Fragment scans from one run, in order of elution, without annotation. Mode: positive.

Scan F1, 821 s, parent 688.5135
m/z | 74.9421 | 132.0467 | 147.1015 | 160.0439 | 165.1628 | 168.1116 | 178.0511 | 179.0391 | 180.0394 | 196.0606 | 264.2712 | 286.1060 | 361.2352 | 475.4470 | 492.4879 | 493.4640 | 497.4499 | 548.4463 | 550.5051 | 566.4532 | 580.4844 | 594.4433 | 596.4424 | 612.4677 | 614.4788 | 634.4197 | 653.5004 | 664.3665
height | 166 | 168 | 157 | 244 | 157 | 161 | 157 | 999 | 260 | 447 | 203 | 157 | 157 | 182 | 216 | 207 | 191 | 184 | 212 | 237 | 382 | 163 | 226 | 299 | 191 | 168 | 157 | 189

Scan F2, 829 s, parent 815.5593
m/z | 117.0930 | 131.1188 | 175.1319 | 176.1591 | 186.1239 | 215.1481 | 233.1762 | 244.1657 | 273.1829 | 302.7592 | 313.1996 | 314.2100 | 319.7058 | 371.2419 | 372.2261 | 389.2496 | 447.2859 | 484.3040 | 487.3339 | 488.6883 | 505.3286 | 563.3812 | 653.6352 | 737.5012 | 738.4929 | 795.5651 | 809.1783 | 815.5620
height | 96 | 52 | 81 | 57 | 124 | 63 | 85 | 68 | 88 | 50 | 80 | 50 | 67 | 52 | 53 | 140 | 98 | 63 | 68 | 69 | 64 | 58 | 52 | 56 | 74 | 54 | 55 | 999

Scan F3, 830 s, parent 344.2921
m/z | 123.0393 | 123.1194 | 146.0954 | 148.1423 | 149.0947 | 151.1136 | 151.1527 | 179.9867 | 181.1566 | 199.8905 | 201.1628 | 227.0308 | 230.1593 | 231.1637 | 255.1134 | 257.2354 | 271.0548 | 272.1949 | 273.8766 | 275.2270 | 291.0121 | 316.8794 | 327.3354 | 328.2691 | 329.2700 | 342.2722 | 342.3483 | 344.2949
height | 73 | 60 | 59 | 82 | 69 | 67 | 56 | 62 | 55 | 57 | 53 | 53 | 56 | 59 | 65 | 57 | 64 | 56 | 54 | 57 | 62 | 54 | 76 | 102 | 146 | 56 | 59 | 999

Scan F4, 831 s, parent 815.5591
m/z | 90.8841 | 117.0875 | 121.0960 | 175.1339 | 181.9226 | 186.1253 | 200.2336 | 215.1400 | 233.1743 | 273.1855 | 280.2457 | 389.2475 | 410.2569 | 447.2928 | 487.3228 | 503.3237 | 505.3341 | 506.3456 | 554.8558 | 561.3502 | 621.4297 | 648.1028 | 679.4557 | 711.5540 | 737.5035 | 739.4960 | 795.5275 | 815.5591
height | 51 | 81 | 52 | 50 | 61 | 51 | 55 | 109 | 47 | 64 | 47 | 149 | 45 | 119 | 47 | 87 | 150 | 47 | 61 | 67 | 179 | 45 | 107 | 57 | 80 | 78 | 65 | 999

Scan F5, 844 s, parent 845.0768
m/z | 101.0971 | 175.1370 | 186.1129 | 203.2064 | 215.1445 | 243.9671 | 254.1968 | 256.1623 | 263.0319 | 265.1833 | 268.0688 | 331.2239 | 371.2244 | 389.2656 | 390.2462 | 400.7665 | 423.2378 | 447.2821 | 507.3371 | 533.8434 | 561.3525 | 563.3854 | 563.4280 | 720.3832 | 775.5082 | 775.9456 | 836.6337 | 845.0797
height | 149 | 115 | 111 | 117 | 115 | 140 | 129 | 140 | 106 | 167 | 102 | 109 | 246 | 115 | 219 | 136 | 156 | 142 | 111 | 117 | 111 | 113 | 102 | 158 | 131 | 111 | 106 | 999

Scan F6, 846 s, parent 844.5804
m/z | 99.0847 | 117.0902 | 157.1032 | 158.1229 | 175.1294 | 186.1210 | 197.1069 | 215.1387 | 244.1665 | 255.1675 | 310.1117 | 313.2023 | 331.1733 | 344.2206 | 415.2364 | 447.2994 | 451.8107 | 479.6524 | 503.3185 | 506.4190 | 561.3472 | 618.4964 | 621.4047 | 622.4327 | 679.4716 | 708.9531 | 733.9337 | 844.5811
height | 83 | 131 | 92 | 84 | 90 | 103 | 84 | 118 | 116 | 84 | 77 | 80 | 116 | 99 | 74 | 80 | 114 | 112 | 79 | 80 | 79 | 73 | 90 | 73 | 83 | 81 | 101 | 999

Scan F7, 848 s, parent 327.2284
m/z | 105.0709 | 115.9624 | 117.9753 | 141.1291 | 186.2202 | 187.8826 | 192.8698 | 202.8634 | 211.8809 | 212.8794 | 216.0349 | 217.1290 | 217.8794 | 220.8704 | 228.8917 | 230.1385 | 232.8624 | 233.9000 | 243.1777 | 243.8882 | 245.8804 | 248.2456 | 259.0946 | 263.8886 | 263.9130 | 280.9119 | 325.2148 | 327.2283
height | 60 | 57 | 57 | 64 | 114 | 64 | 107 | 66 | 57 | 66 | 61 | 60 | 105 | 64 | 163 | 93 | 70 | 85 | 58 | 109 | 60 | 58 | 76 | 61 | 57 | 68 | 238 | 999

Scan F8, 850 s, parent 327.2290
m/z | 112.0580 | 117.9624 | 124.0840 | 128.9655 | 150.1063 | 151.1382 | 163.0880 | 178.0191 | 186.2239 | 191.0647 | 194.8669 | 211.8829 | 215.8879 | 220.8696 | 227.9665 | 230.8706 | 232.8696 | 234.9034 | 237.9045 | 238.8811 | 240.8810 | 256.8916 | 261.8947 | 269.9077 | 298.2010 | 325.1529 | 325.2092 | 327.2281
height | 74 | 66 | 116 | 74 | 58 | 67 | 54 | 58 | 176 | 55 | 110 | 54 | 107 | 81 | 58 | 55 | 55 | 57 | 55 | 142 | 68 | 54 | 166 | 55 | 55 | 69 | 166 | 999

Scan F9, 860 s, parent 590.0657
m/z | 79.1077 | 133.1021 | 142.9382 | 148.0772 | 157.9721 | 186.1185 | 189.9914 | 191.1444 | 195.0595 | 201.0080 | 215.1389 | 230.1415 | 255.1550 | 290.0841 | 290.1450 | 298.9429 | 307.0949 | 380.2580 | 389.2528 | 409.2666 | 467.3032 | 505.3481 | 507.3950 | 525.8459 | 587.3776 | 587.4532 | 588.4483 | 588.5596
height | 500 | 500 | 999 | 652 | 644 | 525 | 584 | 508 | 491 | 508 | 593 | 559 | 728 | 601 | 491 | 601 | 517 | 652 | 500 | 906 | 906 | 508 | 584 | 627 | 728 | 788 | 999 | 508

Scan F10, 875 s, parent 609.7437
m/z | 117.0852 | 157.1047 | 159.9701 | 180.1040 | 186.1264 | 203.0278 | 211.0244 | 215.1386 | 254.2030 | 267.0542 | 311.9274 | 371.7452 | 379.2369 | 380.2479 | 398.9300 | 409.2658 | 409.7635 | 424.2729 | 438.3079 | 471.3383 | 481.2206 | 505.3412 | 563.3683 | 574.4571 | 574.9097 | 599.4057 | 608.0897 | 609.7484
height | 107 | 93 | 101 | 93 | 103 | 85 | 95 | 103 | 133 | 110 | 115 | 99 | 96 | 103 | 88 | 137 | 85 | 93 | 133 | 104 | 84 | 114 | 221 | 87 | 90 | 93 | 99 | 999

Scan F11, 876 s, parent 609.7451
m/z | 95.0854 | 115.0721 | 117.0862 | 137.1314 | 157.1012 | 161.9779 | 207.0353 | 258.1097 | 273.0909 | 342.7288 | 430.9151 | 447.2866 | 465.3548 | 467.3036 | 468.3183 | 471.3446 | 472.3609 | 487.2656 | 501.4433 | 504.5863 | 525.3621 | 563.3654 | 565.5068 | 582.8774 | 584.4045 | 590.5715 | 606.3990 | 609.7452
height | 115 | 120 | 132 | 120 | 159 | 115 | 120 | 119 | 141 | 119 | 119 | 139 | 119 | 110 | 113 | 188 | 112 | 119 | 115 | 131 | 113 | 138 | 113 | 124 | 124 | 115 | 117 | 999

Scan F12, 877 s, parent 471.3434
m/z | 104.9918 | 106.0900 | 119.0052 | 123.0440 | 172.1156 | 174.9906 | 201.0192 | 208.1696 | 216.0932 | 237.1294 | 253.1268 | 254.0764 | 261.1237 | 266.9667 | 274.8049 | 341.1628 | 341.1958 | 345.1765 | 379.1907 | 411.3160 | 416.3754 | 426.8073 | 452.3772 | 453.3416 | 466.4021 | 469.2175 | 469.3023 | 471.3399
height | 523 | 78 | 95 | 96 | 95 | 114 | 77 | 96 | 108 | 87 | 83 | 70 | 83 | 88 | 82 | 100 | 75 | 75 | 87 | 230 | 72 | 88 | 74 | 90 | 82 | 77 | 98 | 999

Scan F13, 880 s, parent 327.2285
m/z | 115.9637 | 116.9727 | 118.9684 | 137.8378 | 148.0893 | 163.9370 | 171.1225 | 192.8748 | 193.0371 | 199.0233 | 202.8695 | 203.8685 | 204.8505 | 210.8858 | 215.8896 | 217.8872 | 228.8944 | 229.9004 | 230.8613 | 233.8981 | 234.8972 | 238.8790 | 239.8770 | 240.8719 | 247.8856 | 261.8941 | 325.2100 | 327.2293
height | 81 | 112 | 128 | 92 | 65 | 55 | 60 | 96 | 56 | 86 | 72 | 54 | 82 | 91 | 154 | 55 | 97 | 60 | 69 | 86 | 76 | 72 | 85 | 54 | 56 | 74 | 186 | 999

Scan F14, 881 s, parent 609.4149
m/z | 217.0470 | 244.1692 | 306.1621 | 308.1339 | 313.2079 | 319.2249 | 331.2244 | 342.7288 | 351.2300 | 371.2324 | 380.7796 | 390.2590 | 409.2698 | 439.2972 | 445.2564 | 458.3029 | 466.3466 | 471.3413 | 486.8890 | 553.8455 | 554.4070 | 563.3671 | 567.5326 | 582.3793 | 583.3823 | 603.9410 | 606.3076 | 609.4141
height | 70 | 64 | 80 | 62 | 62 | 119 | 71 | 73 | 65 | 68 | 68 | 67 | 60 | 66 | 63 | 59 | 66 | 116 | 61 | 61 | 60 | 106 | 65 | 66 | 60 | 76 | 63 | 999

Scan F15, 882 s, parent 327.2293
m/z | 115.9642 | 116.9714 | 186.2243 | 194.8614 | 197.9144 | 202.8696 | 204.9075 | 210.0583 | 211.1834 | 215.8879 | 217.8845 | 228.8919 | 230.8687 | 230.8874 | 233.9003 | 235.1563 | 235.8919 | 239.8778 | 243.8821 | 245.8773 | 247.8794 | 257.8864 | 261.8911 | 262.8954 | 265.9319 | 285.0886 | 325.2115 | 327.2270
height | 112 | 77 | 60 | 98 | 66 | 129 | 72 | 64 | 63 | 142 | 74 | 105 | 67 | 136 | 205 | 64 | 194 | 60 | 116 | 150 | 60 | 71 | 68 | 68 | 68 | 61 | 94 | 999

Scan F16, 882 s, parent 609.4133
m/z | 142.9446 | 157.1049 | 209.0742 | 233.0426 | 324.9774 | 371.2401 | 380.2408 | 380.7652 | 389.2540 | 408.7611 | 409.2615 | 429.7877 | 438.7873 | 439.2815 | 447.2943 | 467.2945 | 467.3247 | 467.8139 | 471.3333 | 477.3223 | 496.8257 | 554.3616 | 563.3751 | 607.4005 | 609.4143
height | 63 | 61 | 62 | 63 | 72 | 71 | 91 | 62 | 114 | 64 | 101 | 59 | 92 | 62 | 66 | 60 | 134 | 61 | 61 | 60 | 62 | 60 | 60 | 62 | 999

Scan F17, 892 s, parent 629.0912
m/z | 156.0825 | 157.1024 | 165.9437 | 185.0029 | 186.1285 | 233.1791 | 263.1159 | 313.6962 | 342.2101 | 350.2285 | 377.4240 | 380.2562 | 389.2510 | 390.2831 | 409.7644 | 429.2705 | 438.2959 | 467.8114 | 475.3134 | 505.3314 | 545.3632 | 563.3729 | 583.3966 | 612.4099 | 619.8273 | 621.4413 | 626.9193 | 629.0969
height | 174 | 117 | 117 | 135 | 298 | 117 | 151 | 126 | 128 | 121 | 117 | 133 | 183 | 117 | 202 | 128 | 165 | 179 | 121 | 199 | 142 | 218 | 126 | 121 | 140 | 121 | 165 | 999

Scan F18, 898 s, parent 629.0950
m/z | 123.1191 | 157.1000 | 173.1202 | 261.1305 | 287.1801 | 313.1474 | 322.7025 | 339.1615 | 353.2859 | 371.2274 | 379.0673 | 389.2544 | 437.2554 | 438.2889 | 466.2955 | 487.8152 | 488.8387 | 497.3221 | 516.8492 | 554.3877 | 563.3711 | 574.8965 | 604.3517 | 627.5082 | 629.0933
height | 43 | 87 | 42 | 42 | 43 | 43 | 41 | 56 | 41 | 46 | 40 | 79 | 41 | 59 | 40 | 40 | 52 | 44 | 41 | 58 | 61 | 46 | 53 | 51 | 999

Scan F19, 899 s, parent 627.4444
m/z | 175.1326 | 246.1550 | 313.1939 | 313.2635 | 389.2521 | 409.7867 | 410.2777 | 429.3000 | 438.7918 | 447.2969 | 447.3247 | 458.2862 | 495.8383 | 505.3351 | 549.0845 | 563.3799 | 581.4542 | 583.3634 | 604.0781 | 620.2683 | 621.4337
height | 999 | 592 | 777 | 842 | 990 | 611 | 564 | 712 | 712 | 675 | 833 | 583 | 647 | 601 | 703 | 768 | 712 | 712 | 601 | 564 | 805

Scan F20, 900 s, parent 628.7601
m/z | 46.9366 | 186.0807 | 244.1632 | 321.2011 | 331.2054 | 371.2460 | 380.2605 | 380.7472 | 389.2553 | 389.2946 | 409.2584 | 429.7881 | 438.2940 | 438.8148 | 439.2958 | 447.2935 | 467.3080 | 468.2966 | 481.3134 | 496.3167 | 503.3142 | 505.3360 | 525.3467 | 563.4352 | 564.3718 | 621.4380 | 623.8332 | 628.7610
height | 41 | 38 | 38 | 39 | 49 | 39 | 41 | 42 | 157 | 39 | 41 | 39 | 42 | 39 | 57 | 65 | 61 | 38 | 44 | 49 | 46 | 40 | 47 | 41 | 50 | 51 | 50 | 999

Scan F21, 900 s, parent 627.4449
m/z | 115.0745 | 117.0948 | 291.2163 | 331.2114 | 371.2309 | 373.1157 | 380.2400 | 380.7568 | 389.2530 | 390.2524 | 409.2633 | 430.2911 | 445.2863 | 447.2898 | 496.3320 | 505.3378 | 517.3437 | 563.3841 | 563.4398 | 564.3756 | 594.8268 | 612.3927 | 612.4292 | 612.9093 | 621.4246 | 624.3840 | 625.3841 | 625.5048
height | 373 | 566 | 385 | 566 | 391 | 367 | 415 | 367 | 951 | 764 | 397 | 559 | 608 | 475 | 849 | 668 | 409 | 397 | 445 | 409 | 548 | 415 | 385 | 403 | 608 | 999 | 541 | 373

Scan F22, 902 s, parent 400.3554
m/z | 104.0789 | 133.0998 | 149.9870 | 151.9825 | 158.1156 | 172.1094 | 172.1331 | 174.9005 | 174.9962 | 183.9850 | 239.1540 | 245.1921 | 258.7268 | 284.2509 | 286.1534 | 287.2068 | 297.9883 | 300.1436 | 301.1466 | 305.8735 | 311.1770 | 337.2713 | 351.1667 | 355.1712 | 385.3296 | 398.2003 | 398.3417 | 400.3577
height | 91 | 65 | 65 | 86 | 66 | 80 | 176 | 91 | 74 | 69 | 70 | 74 | 90 | 111 | 73 | 78 | 88 | 100 | 66 | 85 | 75 | 71 | 91 | 69 | 70 | 66 | 139 | 999

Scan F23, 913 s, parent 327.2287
m/z | 58.9767 | 98.9661 | 133.0952 | 148.1305 | 192.8742 | 202.8706 | 210.8837 | 215.8852 | 217.8799 | 219.9028 | 220.8633 | 230.8591 | 233.8936 | 238.8795 | 239.8831 | 241.9008 | 243.8825 | 245.8833 | 247.8700 | 253.9087 | 256.2675 | 257.1593 | 261.8925 | 262.9032 | 263.9010 | 325.2121 | 325.2820 | 327.2264
height | 92 | 113 | 98 | 98 | 266 | 120 | 98 | 177 | 167 | 102 | 136 | 93 | 159 | 102 | 162 | 100 | 171 | 102 | 95 | 141 | 195 | 93 | 136 | 144 | 100 | 295 | 118 | 999

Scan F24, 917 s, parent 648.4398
m/z | 115.0807 | 119.0811 | 139.0727 | 155.0783 | 157.1022 | 176.0590 | 275.2074 | 343.2219 | 372.2439 | 380.2559 | 380.7607 | 389.2418 | 389.2743 | 400.3171 | 409.2693 | 415.2567 | 438.2973 | 447.2926 | 458.3072 | 487.3229 | 496.8315 | 505.3371 | 525.5676 | 563.3698 | 621.4044 | 641.5009 | 643.0979 | 648.4414
height | 77 | 73 | 64 | 73 | 154 | 80 | 73 | 116 | 78 | 136 | 85 | 96 | 90 | 97 | 123 | 79 | 135 | 81 | 78 | 94 | 68 | 143 | 77 | 104 | 159 | 74 | 75 | 999

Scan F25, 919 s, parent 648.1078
m/z | 123.1058 | 139.0750 | 157.1098 | 175.1363 | 233.1691 | 313.2013 | 342.2181 | 389.2482 | 400.2708 | 409.7680 | 429.2871 | 438.3021 | 447.3002 | 448.3052 | 467.3025 | 496.3162 | 505.3266 | 525.8566 | 553.3526 | 553.8545 | 588.9934 | 603.0958 | 619.5054 | 621.4008 | 621.4266 | 634.6321 | 643.1533 | 648.1061
height | 35 | 37 | 49 | 36 | 34 | 45 | 38 | 54 | 37 | 37 | 38 | 55 | 61 | 48 | 81 | 39 | 74 | 38 | 36 | 35 | 44 | 53 | 46 | 39 | 47 | 46 | 41 | 999

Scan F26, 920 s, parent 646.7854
m/z | 157.1188 | 175.1432 | 186.1238 | 215.1411 | 244.1628 | 309.2338 | 322.7109 | 331.2095 | 342.2199 | 350.7095 | 380.2461 | 389.2522 | 409.2914 | 438.2925 | 447.2914 | 496.3196 | 505.3376 | 553.3587 | 561.4540 | 564.3856 | 616.1358 | 621.4289 | 633.4158 | 641.9390 | 643.3499
height | 496 | 503 | 925 | 525 | 488 | 503 | 474 | 703 | 733 | 718 | 814 | 843 | 829 | 814 | 999 | 747 | 577 | 488 | 488 | 621 | 533 | 511 | 659 | 511 | 592

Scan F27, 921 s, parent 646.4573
m/z | 117.0888 | 175.1297 | 186.1277 | 197.1067 | 206.1467 | 244.1687 | 273.1589 | 331.2092 | 371.7528 | 380.2439 | 380.7501 | 390.2478 | 409.2582 | 438.2915 | 447.3035 | 467.3126 | 496.3346 | 525.3584 | 554.3732 | 563.2447 | 563.3805 | 610.3513 | 612.9125 | 616.6879
height | 962 | 533 | 454 | 460 | 435 | 460 | 411 | 999 | 454 | 674 | 552 | 509 | 478 | 870 | 723 | 570 | 460 | 741 | 613 | 490 | 760 | 496 | 613 | 484

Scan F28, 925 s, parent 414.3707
m/z | 107.0461 | 116.0514 | 127.8909 | 145.9033 | 172.1092 | 178.9933 | 208.9761 | 218.1492 | 230.1051 | 251.0405 | 256.7479 | 260.1031 | 279.2383 | 296.0831 | 301.1469 | 343.2327 | 345.1319 | 354.0852 | 357.8054 | 369.1322 | 369.1628 | 371.4042 | 374.2141 | 377.2228 | 399.3368 | 411.4777 | 412.4540 | 414.3691
height | 65 | 291 | 51 | 65 | 72 | 65 | 58 | 51 | 56 | 62 | 56 | 59 | 79 | 58 | 55 | 56 | 52 | 72 | 65 | 56 | 60 | 65 | 59 | 53 | 65 | 68 | 55 | 999

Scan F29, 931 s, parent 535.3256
m/z | 132.9507 | 135.1116 | 145.0690 | 150.9793 | 154.1243 | 155.9409 | 203.1384 | 227.0369 | 231.0802 | 245.0799 | 255.0469 | 265.2581 | 295.1947 | 301.2119 | 318.8039 | 329.3346 | 331.1190 | 336.8149 | 340.2895 | 341.8643 | 363.7950 | 393.0681 | 426.6591 | 426.8113 | 436.8985 | 532.5904 | 533.3751 | 535.3226
height | 98 | 103 | 90 | 89 | 97 | 86 | 86 | 101 | 103 | 95 | 101 | 95 | 105 | 87 | 92 | 105 | 111 | 108 | 95 | 95 | 133 | 97 | 97 | 171 | 105 | 105 | 89 | 999

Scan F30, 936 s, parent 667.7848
m/z | 147.1037 | 181.9439 | 215.1326 | 273.1860 | 293.1794 | 313.2014 | 351.2107 | 351.2368 | 380.2510 | 380.7633 | 389.2447 | 408.3022 | 409.2629 | 409.7739 | 438.7863 | 445.2918 | 447.2747 | 467.3034 | 496.8194 | 505.3454 | 531.1182 | 544.4490 | 563.3676 | 593.4537 | 629.2595 | 630.1674 | 653.1572 | 667.7861
height | 211 | 138 | 138 | 164 | 151 | 172 | 175 | 203 | 164 | 193 | 167 | 209 | 266 | 149 | 214 | 149 | 183 | 162 | 185 | 143 | 149 | 196 | 177 | 164 | 143 | 159 | 209 | 999

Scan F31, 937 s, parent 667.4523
m/z | 157.1049 | 224.1705 | 243.2068 | 247.2224 | 380.7829 | 389.2413 | 408.2662 | 409.2669 | 409.7576 | 429.2908 | 438.2703 | 468.8345 | 496.3255 | 505.3281 | 525.3575 | 545.3790 | 545.8741 | 583.8781 | 584.4092 | 614.9466 | 621.4218 | 621.4655 | 648.1125 | 667.4475
height | 74 | 95 | 67 | 69 | 64 | 80 | 135 | 141 | 76 | 69 | 79 | 66 | 109 | 70 | 78 | 67 | 70 | 71 | 67 | 66 | 64 | 80 | 63 | 999

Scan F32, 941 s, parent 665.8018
m/z | 117.0896 | 186.1265 | 228.8195 | 313.2075 | 313.7030 | 331.2148 | 342.7271 | 380.2537 | 389.2471 | 400.7586 | 408.7647 | 409.2647 | 447.2893 | 466.2947 | 467.3188 | 468.8048 | 487.3032 | 495.8332 | 496.8326 | 497.3570 | 505.3266 | 508.3533 | 525.3438 | 554.3738 | 603.4229 | 621.4430 | 647.0610 | 662.8357
height | 359 | 353 | 386 | 370 | 348 | 536 | 430 | 353 | 999 | 392 | 364 | 348 | 530 | 585 | 453 | 348 | 375 | 348 | 353 | 420 | 933 | 392 | 530 | 568 | 353 | 480 | 508 | 359

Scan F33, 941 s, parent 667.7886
m/z | 99.0787 | 215.1417 | 233.1151 | 247.8290 | 342.2175 | 350.2133 | 389.2426 | 408.2744 | 409.2675 | 409.7610 | 410.2609 | 447.2895 | 468.3200 | 495.8196 | 496.3465 | 505.3323 | 525.3395 | 525.4183 | 563.3843 | 575.4056 | 601.5441 | 621.4061 | 625.0586 | 632.4410 | 643.4705 | 644.4844 | 664.6606 | 667.7863
height | 38 | 46 | 34 | 43 | 50 | 36 | 58 | 34 | 59 | 44 | 36 | 75 | 38 | 39 | 36 | 57 | 35 | 38 | 41 | 41 | 37 | 44 | 36 | 37 | 36 | 42 | 38 | 999

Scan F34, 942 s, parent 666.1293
m/z | 117.0950 | 175.1323 | 195.8029 | 244.1651 | 353.2067 | 371.7414 | 409.2646 | 409.7626 | 429.7771 | 438.7998 | 447.2905 | 448.3004 | 458.3066 | 467.3062 | 496.8072 | 505.3397 | 506.3315 | 525.3283 | 545.8650 | 584.3902 | 621.4152 | 641.9435 | 650.2196 | 650.3109 | 663.4435 | 664.4861
height | 644 | 999 | 543 | 586 | 579 | 565 | 485 | 485 | 615 | 463 | 739 | 558 | 449 | 717 | 572 | 782 | 478 | 550 | 507 | 470 | 782 | 442 | 507 | 622 | 456 | 478

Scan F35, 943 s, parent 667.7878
m/z | 118.0897 | 155.0807 | 157.1015 | 313.1990 | 313.2311 | 322.2050 | 342.7212 | 351.2238 | 371.2397 | 389.2482 | 409.2600 | 429.2926 | 437.2933 | 447.2964 | 467.3013 | 495.3242 | 496.3253 | 525.3513 | 525.8483 | 554.3612 | 554.8672 | 603.2714 | 661.0354 | 662.1245 | 667.7872
height | 39 | 34 | 36 | 65 | 36 | 36 | 37 | 92 | 56 | 40 | 63 | 38 | 43 | 42 | 44 | 48 | 35 | 59 | 86 | 38 | 39 | 33 | 40 | 34 | 999

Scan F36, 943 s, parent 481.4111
m/z | 95.0835 | 109.1002 | 131.0028 | 149.0292 | 175.0292 | 186.9137 | 194.1432 | 254.1651 | 275.2106 | 299.1860 | 315.1093 | 343.2230 | 344.2500 | 348.2039 | 349.2469 | 382.2158 | 403.2096 | 408.2263 | 415.1674 | 425.3629 | 425.9042 | 425.9329 | 433.3947 | 478.2776 | 479.2531 | 479.3351 | 479.8787 | 481.4157
height | 84 | 83 | 61 | 58 | 90 | 72 | 69 | 58 | 56 | 62 | 65 | 80 | 85 | 92 | 61 | 67 | 69 | 60 | 75 | 61 | 85 | 76 | 65 | 62 | 61 | 75 | 58 | 999

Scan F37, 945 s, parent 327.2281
m/z | 117.9569 | 120.9669 | 135.9700 | 192.8778 | 194.8649 | 202.8696 | 205.8785 | 210.8820 | 212.8789 | 215.8876 | 216.8861 | 220.8649 | 231.8834 | 232.8593 | 232.8965 | 233.8987 | 235.8920 | 236.9149 | 237.8922 | 238.8780 | 240.8763 | 243.8800 | 245.8791 | 261.8939 | 262.8957 | 263.0414 | 325.2162 | 327.2314
height | 130 | 95 | 82 | 309 | 143 | 239 | 86 | 119 | 105 | 207 | 128 | 124 | 91 | 121 | 134 | 286 | 82 | 89 | 82 | 225 | 108 | 135 | 131 | 199 | 109 | 123 | 292 | 999

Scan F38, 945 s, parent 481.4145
m/z | 151.0867 | 152.9935 | 155.0163 | 156.0056 | 159.1167 | 161.0961 | 169.0380 | 174.0495 | 191.0644 | 195.0692 | 211.7524 | 215.0015 | 256.2576 | 315.1761 | 322.1129 | 325.2169 | 331.7231 | 343.2233 | 344.2240 | 435.2544 | 439.3446 | 456.3129 | 478.3121 | 478.3990 | 479.3125 | 479.3647 | 479.4604 | 481.4154
height | 139 | 67 | 91 | 65 | 69 | 74 | 62 | 62 | 71 | 65 | 74 | 91 | 62 | 71 | 69 | 80 | 78 | 174 | 90 | 77 | 68 | 72 | 75 | 81 | 75 | 82 | 67 | 999

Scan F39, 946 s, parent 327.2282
m/z | 116.9707 | 118.9661 | 152.9739 | 185.8834 | 192.1320 | 192.8739 | 198.1099 | 202.8658 | 204.8640 | 210.8847 | 215.8876 | 219.8730 | 220.8659 | 222.8596 | 228.8973 | 230.8615 | 233.8989 | 235.8849 | 238.8809 | 240.8733 | 243.8851 | 244.8887 | 253.9404 | 261.9024 | 263.8902 | 325.1798 | 325.2128 | 327.2294
height | 236 | 126 | 96 | 96 | 89 | 319 | 88 | 130 | 107 | 149 | 307 | 141 | 252 | 180 | 155 | 103 | 225 | 107 | 125 | 196 | 293 | 96 | 114 | 104 | 116 | 88 | 317 | 999

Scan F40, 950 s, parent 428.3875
m/z | 140.9979 | 148.0771 | 159.0090 | 160.0861 | 167.0360 | 174.0208 | 175.9508 | 176.0747 | 178.9774 | 193.0506 | 208.9072 | 216.1165 | 219.0426 | 234.0812 | 241.0696 | 246.1982 | 259.0239 | 267.0803 | 277.2092 | 299.0423 | 328.1812 | 336.1293 | 337.8151 | 339.1828 | 360.9292 | 386.3695 | 398.2356 | 428.3899
height | 100 | 113 | 84 | 71 | 91 | 75 | 87 | 99 | 71 | 71 | 120 | 120 | 80 | 74 | 78 | 74 | 75 | 72 | 84 | 77 | 77 | 77 | 90 | 94 | 78 | 87 | 84 | 999

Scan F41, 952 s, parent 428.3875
m/z | 126.9953 | 142.9386 | 155.0161 | 158.9686 | 160.9824 | 183.0553 | 187.0194 | 191.0038 | 198.9947 | 203.0162 | 213.0413 | 215.0159 | 217.0376 | 218.0168 | 218.0990 | 219.0629 | 244.9736 | 262.1038 | 265.1408 | 268.9086 | 291.2288 | 294.2147 | 303.1152 | 316.2035 | 409.2504 | 413.3617 | 426.3014 | 428.3887
height | 75 | 80 | 79 | 67 | 92 | 75 | 68 | 94 | 92 | 71 | 65 | 99 | 72 | 72 | 122 | 96 | 85 | 65 | 80 | 72 | 71 | 83 | 69 | 72 | 93 | 123 | 90 | 999

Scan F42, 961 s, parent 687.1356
m/z | 117.0892 | 174.9972 | 186.1246 | 199.0955 | 233.1783 | 315.1861 | 342.2112 | 365.9912 | 380.2430 | 438.2780 | 438.7773 | 467.8055 | 468.2872 | 496.3275 | 525.3428 | 554.3535 | 582.3837 | 584.3745 | 592.9444 | 603.7678 | 616.2079 | 621.4048 | 650.3803 | 667.8020 | 669.4982 | 684.9440 | 685.3357 | 687.1364
height | 116 | 118 | 114 | 100 | 104 | 124 | 147 | 147 | 118 | 194 | 108 | 100 | 104 | 143 | 116 | 124 | 135 | 114 | 128 | 116 | 145 | 102 | 106 | 128 | 124 | 104 | 102 | 999

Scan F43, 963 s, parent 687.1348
m/z | 175.1603 | 206.1207 | 215.1382 | 257.1043 | 307.2124 | 331.2079 | 373.1140 | 380.2471 | 385.1780 | 400.2564 | 409.2582 | 410.2713 | 437.7704 | 438.2738 | 438.7876 | 441.3127 | 447.2935 | 496.8199 | 497.8124 | 525.3434 | 525.8580 | 584.7928 | 620.5234 | 667.4427 | 668.1310 | 681.8888 | 685.2045 | 687.1313
height | 100 | 96 | 90 | 84 | 99 | 99 | 81 | 166 | 88 | 82 | 110 | 99 | 79 | 81 | 90 | 79 | 112 | 102 | 90 | 87 | 147 | 121 | 102 | 84 | 82 | 91 | 88 | 999

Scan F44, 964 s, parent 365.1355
m/z | 140.0800 | 158.9613 | 162.0486 | 166.0841 | 189.1295 | 198.9949 | 212.1199 | 226.2107 | 232.9510 | 233.0694 | 253.1802 | 262.1619 | 271.2085 | 304.1891 | 319.1195 | 321.1719 | 323.1960 | 324.1960 | 325.2092 | 326.1711 | 327.2279 | 333.1546 | 337.0991 | 337.1867 | 350.2242 | 363.1590 | 363.2254 | 363.2908
height | 134 | 107 | 110 | 154 | 141 | 117 | 110 | 100 | 88 | 115 | 149 | 124 | 107 | 95 | 122 | 173 | 200 | 97 | 295 | 132 | 999 | 129 | 154 | 93 | 132 | 156 | 136 | 129

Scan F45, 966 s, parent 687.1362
m/z | 117.0937 | 157.1022 | 175.1329 | 218.0433 | 233.1725 | 294.1501 | 323.2017 | 342.2130 | 344.2274 | 346.8582 | 380.2427 | 380.7477 | 410.2604 | 438.2683 | 438.2966 | 445.2805 | 447.2874 | 448.2859 | 497.3351 | 554.8618 | 563.3977 | 574.8901 | 621.4249 | 641.4283 | 661.9342 | 679.4590 | 685.3871 | 687.1358
height | 52 | 42 | 42 | 39 | 52 | 39 | 48 | 42 | 38 | 41 | 38 | 44 | 38 | 42 | 90 | 45 | 64 | 66 | 42 | 38 | 49 | 39 | 53 | 39 | 42 | 52 | 44 | 999

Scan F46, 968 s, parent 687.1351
m/z | 186.1222 | 302.2125 | 342.2149 | 342.2790 | 344.2243 | 351.7246 | 352.7206 | 380.7428 | 409.7670 | 438.2841 | 447.2914 | 467.2989 | 467.8113 | 467.8488 | 468.3347 | 496.3241 | 496.8346 | 503.3271 | 505.3318 | 506.3515 | 554.3779 | 562.3810 | 583.3948 | 611.4067 | 679.4586 | 684.9740 | 685.2358 | 687.1337
height | 62 | 26 | 61 | 26 | 28 | 25 | 28 | 25 | 27 | 25 | 34 | 28 | 47 | 28 | 25 | 30 | 35 | 26 | 63 | 29 | 27 | 27 | 44 | 27 | 35 | 32 | 30 | 999

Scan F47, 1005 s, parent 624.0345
m/z | 477.9884 | 540.0052 | 558.0157 | 622.0298
height | 71 | 124 | 60 | 999

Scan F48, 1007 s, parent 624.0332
m/z | 393.9699 | 475.9931 | 477.9878 | 540.0048 | 558.0110 | 622.0291
height | 45 | 44 | 77 | 170 | 62 | 999

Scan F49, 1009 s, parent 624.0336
m/z | 393.9701 | 477.9886 | 540.0049 | 558.0151 | 622.0286
height | 47 | 66 | 147 | 45 | 999

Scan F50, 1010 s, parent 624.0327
m/z | 393.9695 | 475.9941 | 477.9873 | 540.0059 | 558.0156 | 622.0283
height | 56 | 49 | 53 | 158 | 60 | 999

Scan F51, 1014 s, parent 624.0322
m/z | 475.9926 | 477.9877 | 540.0056 | 558.0168 | 622.0294
height | 43 | 88 | 180 | 66 | 999

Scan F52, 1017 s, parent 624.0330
m/z | 475.9907 | 477.9887 | 540.0048 | 558.0163 | 622.0290
height | 40 | 64 | 152 | 42 | 999

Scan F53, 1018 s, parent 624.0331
m/z | 477.9884 | 540.0043 | 558.0136 | 622.0291
height | 65 | 151 | 55 | 999

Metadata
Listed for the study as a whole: Homo sapiens, Rattus norvegicus
MS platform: maXis
Preparation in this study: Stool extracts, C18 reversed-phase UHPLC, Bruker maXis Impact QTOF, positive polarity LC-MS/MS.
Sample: method: C18 RP-UHPLC, positive mode, Bruker maXis Impact; material: stool
Title: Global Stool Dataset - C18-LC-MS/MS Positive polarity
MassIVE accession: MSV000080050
